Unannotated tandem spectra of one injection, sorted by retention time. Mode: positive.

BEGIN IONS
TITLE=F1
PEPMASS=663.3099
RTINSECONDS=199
143.0828 12
175.1185 8
187.1085 100
188.1141 10
201.1240 8
202.0836 10
215.1419 8
229.1194 10
243.1336 16
245.1135 7
256.1657 22
257.1239 8
285.1165 10
300.1590 7
303.1290 23
316.1496 11
318.1474 10
344.1432 63
345.1482 17
361.1763 9
368.1581 16
385.2078 11
386.1705 18
404.1768 8
448.2204 9
459.2203 9
475.1844 22
499.1944 10
517.2012 10
535.2147 15
605.2875 13
628.3393 67
629.3383 28
660.3582 9
661.2992 14
663.3077 20
END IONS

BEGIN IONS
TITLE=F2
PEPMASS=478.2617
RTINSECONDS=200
86.1018 19
110.0761 16
120.0831 12
127.0900 9
129.1053 13
136.0780 100
143.1198 71
147.1157 10
155.0843 16
156.0793 22
171.1151 20
173.1282 11
175.1210 41
187.1105 12
200.1385 13
201.1285 14
213.0874 12
215.1377 8
216.0994 12
223.1549 12
228.1363 9
229.1544 16
235.1163 23
236.1221 9
243.1408 11
251.1519 15
253.1296 65
254.1293 10
265.1195 14
270.1093 37
287.1388 12
293.1160 8
369.1767 8
393.2113 52
393.7110 25
417.2410 24
END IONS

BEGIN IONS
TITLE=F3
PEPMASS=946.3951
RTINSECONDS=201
136.0786 2
168.0682 2
235.1235 3
250.1200 2
251.1272 2
253.1297 10
261.0914 2
278.1143 5
278.1548 5
314.1925 2
376.1119 2
392.1423 2
393.1392 3
425.2188 11
426.2364 2
427.2209 2
497.1383 2
506.1832 2
513.2050 2
522.1862 8
523.1906 2
537.2485 2
543.2529 2
554.2595 4
555.2617 2
641.2516 6
642.2532 2
669.2532 6
670.2406 3
800.2806 3
801.3300 2
942.5569 2
943.9985 6
944.3770 2
944.4694 3
946.4017 100
END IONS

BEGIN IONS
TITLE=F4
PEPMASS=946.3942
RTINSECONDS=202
136.0806 3
145.0531 3
155.0813 3
186.0783 3
189.0849 3
201.1196 4
229.1487 4
253.1281 7
278.1141 5
293.1296 3
356.1997 3
425.2188 5
426.2294 3
445.2201 3
485.2325 4
486.2136 3
504.2111 5
522.1937 6
523.1850 3
538.2578 3
554.2570 4
629.2789 3
669.2429 6
669.2929 9
707.2750 3
710.3397 4
727.3798 4
728.3660 3
732.3397 4
912.3760 3
929.3585 3
943.4022 3
943.4502 3
943.9907 10
944.4374 5
946.3981 100
END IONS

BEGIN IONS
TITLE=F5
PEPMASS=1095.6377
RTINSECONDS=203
145.0575 5
180.1100 5
199.0773 6
203.1103 6
204.0863 9
213.1607 13
244.1356 5
290.1740 6
313.1013 5
322.0823 6
394.2234 5
416.1954 6
418.1013 10
490.2106 6
493.2456 5
504.2759 5
527.3311 6
536.2124 6
542.2804 5
565.1421 7
566.1612 6
568.3431 11
571.2936 6
572.2160 6
574.2666 7
648.3589 9
690.2867 5
838.4031 5
894.3340 8
947.3961 9
949.8582 7
1088.2983 7
1092.4023 6
1092.5011 5
1093.3378 6
1095.6355 100
END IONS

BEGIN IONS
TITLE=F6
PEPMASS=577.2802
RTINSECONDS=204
86.0999 12
101.0745 12
136.0775 33
147.1158 10
171.1161 9
173.0907 11
185.1318 8
187.0705 9
197.1297 13
201.0903 12
201.1268 13
215.1391 100
216.1401 9
229.1556 9
241.0835 10
243.1333 53
245.1301 8
246.1825 9
247.1071 39
258.1085 14
265.1163 49
266.1199 12
275.1026 19
286.1758 13
292.1275 9
293.1129 12
326.1690 30
344.1845 13
360.2215 22
379.2004 12
397.2061 23
403.1582 19
404.1606 10
491.2659 25
532.1970 11
563.2794 38
END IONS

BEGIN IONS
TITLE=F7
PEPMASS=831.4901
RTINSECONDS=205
136.0779 2
139.0615 2
175.1183 4
201.1282 2
215.1382 2
216.0912 2
228.1304 2
230.1028 2
241.0764 2
243.1061 3
244.1624 3
261.1401 2
271.1718 2
316.1486 2
318.1319 3
344.1854 3
354.1481 2
362.1958 2
389.1931 2
390.2079 2
431.2112 3
431.2568 2
442.2416 2
471.2251 2
486.2656 2
529.2642 3
534.2244 2
544.3035 3
545.2280 2
560.2507 2
623.3641 2
643.2900 2
828.4204 5
829.3716 3
829.4273 6
831.4920 100
END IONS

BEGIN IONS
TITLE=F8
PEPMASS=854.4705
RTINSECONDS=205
187.1091 8
201.0856 6
215.1423 7
228.1358 15
271.1464 6
314.1465 11
328.1604 7
328.1943 7
341.2157 8
356.1894 16
396.1832 7
396.2260 8
425.1796 8
427.2241 9
441.2455 12
442.2118 19
452.2487 7
467.2201 9
510.2617 7
523.2803 11
527.2975 12
538.2577 41
540.3065 10
541.3455 7
555.2891 63
556.2836 15
640.3791 15
641.3720 7
651.3447 43
652.3450 17
668.3715 100
669.3749 39
670.3807 12
851.3728 8
852.3898 10
854.4728 24
END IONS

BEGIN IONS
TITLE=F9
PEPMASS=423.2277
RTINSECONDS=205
84.0495 16
84.0872 17
86.1026 30
110.0745 18
116.0745 17
120.0834 71
129.1055 29
130.0548 20
130.0686 22
130.0897 15
136.0812 40
141.0684 51
147.1151 78
156.0795 15
158.0953 16
159.0939 100
169.0618 16
170.0642 16
175.1186 23
186.0894 30
186.1280 15
187.0874 19
197.1271 21
199.1798 24
200.1406 26
201.1237 26
211.1431 22
228.1345 32
229.1564 15
235.1104 16
246.1812 31
254.1500 24
274.1192 23
302.1122 36
324.1520 20
421.2028 27
END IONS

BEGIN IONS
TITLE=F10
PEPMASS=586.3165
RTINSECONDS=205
86.1041 12
129.1063 12
136.0801 12
143.1219 13
171.1517 100
172.1554 14
185.1654 11
187.1087 22
199.1446 58
200.1444 9
201.1220 12
203.1062 12
204.1347 9
213.1563 7
215.1074 9
215.1383 14
229.1176 13
229.1562 15
231.0993 10
243.1135 14
270.1798 14
286.1380 15
300.1536 12
314.1704 48
315.1769 8
319.1636 25
356.1904 9
357.2094 10
358.1967 10
385.2053 19
399.2237 11
432.2493 11
470.2906 8
498.2928 9
584.2989 8
586.3185 14
END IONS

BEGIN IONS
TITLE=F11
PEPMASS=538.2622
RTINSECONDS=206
110.0750 8
120.0850 14
136.0776 8
143.1231 7
156.0788 29
171.1166 9
171.1505 100
172.1515 10
173.0954 8
185.1663 7
199.1448 78
200.1469 7
201.0877 16
201.1218 5
212.1032 27
213.1619 8
214.1570 5
215.1396 7
229.1550 15
242.1508 7
243.1320 7
270.1793 16
300.1501 7
313.1873 7
319.1390 22
320.1444 5
347.1703 7
348.1548 6
359.1676 5
375.1660 15
376.1716 6
399.2228 6
433.1792 8
513.2070 7
530.2361 54
531.2387 17
END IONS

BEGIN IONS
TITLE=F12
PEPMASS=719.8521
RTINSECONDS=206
101.0765 9
175.1195 13
186.0851 13
187.1060 9
201.1236 20
228.1304 8
244.1328 11
277.1196 12
285.1214 10
290.1452 10
303.1341 9
316.1852 9
345.1344 9
361.1794 23
362.1856 10
372.1872 10
388.2133 10
396.2222 11
398.2057 14
416.2131 23
430.2296 9
442.2236 9
471.2151 12
480.2046 10
499.2445 14
516.2559 8
517.2554 8
628.3389 100
629.3489 35
630.2911 16
648.3045 11
716.3398 10
716.3928 9
716.4383 13
717.3517 18
719.8531 69
END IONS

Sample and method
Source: Mus musculus
MS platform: maXis 4G
Study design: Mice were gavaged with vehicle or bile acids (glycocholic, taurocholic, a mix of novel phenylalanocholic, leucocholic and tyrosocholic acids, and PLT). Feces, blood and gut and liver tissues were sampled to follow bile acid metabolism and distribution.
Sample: material: ileum; extract: methanol-water (7:3); treatment: PLT bile acid gavage
Study: Bile acids gavage experiment
Accession: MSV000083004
